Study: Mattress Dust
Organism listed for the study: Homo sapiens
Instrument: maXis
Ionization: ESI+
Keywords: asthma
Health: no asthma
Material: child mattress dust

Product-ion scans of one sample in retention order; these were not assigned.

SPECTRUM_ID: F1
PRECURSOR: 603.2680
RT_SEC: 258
       m/z  Abundance
---------------------
  227.0577        460
  245.0690        667
  246.0719         70
  263.0792        316
  415.1629       1000
  416.1659        248
  417.1686         48
END

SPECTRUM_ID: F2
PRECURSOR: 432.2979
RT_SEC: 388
       m/z  Abundance
---------------------
  111.0807         40
  121.0396        107
  139.0494       1000
  233.2294         45
  417.2733        107
END

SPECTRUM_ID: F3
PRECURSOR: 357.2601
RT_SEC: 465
       m/z  Abundance
---------------------
  296.2941        458
  297.2944        102
  298.3008         43
  357.2596       1000
END

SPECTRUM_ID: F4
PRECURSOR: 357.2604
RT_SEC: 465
       m/z  Abundance
---------------------
  296.2939        513
  297.2966        146
  298.2981         38
  357.2589       1000
END

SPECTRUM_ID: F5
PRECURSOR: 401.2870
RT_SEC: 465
       m/z  Abundance
---------------------
  296.2940        948
  297.2974        237
  298.2982         68
  399.3066         39
  401.2862       1000
END

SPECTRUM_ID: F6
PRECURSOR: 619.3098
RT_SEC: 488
       m/z  Abundance
---------------------
  500.3644         43
  619.3099       1000
END

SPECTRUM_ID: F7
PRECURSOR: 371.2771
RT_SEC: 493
       m/z  Abundance
---------------------
  283.2622         30
  309.2772         42
  310.3086        280
  311.3116         62
  354.3387         60
  371.2774       1000
END

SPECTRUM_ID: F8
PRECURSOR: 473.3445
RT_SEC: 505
       m/z  Abundance
---------------------
  471.2973         47
  473.3447       1000
END

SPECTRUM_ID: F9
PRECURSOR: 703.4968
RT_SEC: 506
       m/z  Abundance
---------------------
  703.4970       1000
END

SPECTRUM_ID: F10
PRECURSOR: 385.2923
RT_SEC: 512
       m/z  Abundance
---------------------
  284.2636         13
  324.3234        120
  325.3310         51
  385.2921       1000
END

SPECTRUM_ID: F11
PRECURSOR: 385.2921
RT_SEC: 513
       m/z  Abundance
---------------------
  282.2788         15
  297.2780         18
  298.2802          9
  324.3238        117
  325.3259         44
  327.2896         10
  385.2915       1000
END

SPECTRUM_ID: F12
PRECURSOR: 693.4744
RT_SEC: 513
       m/z  Abundance
---------------------
  693.4746       1000
END
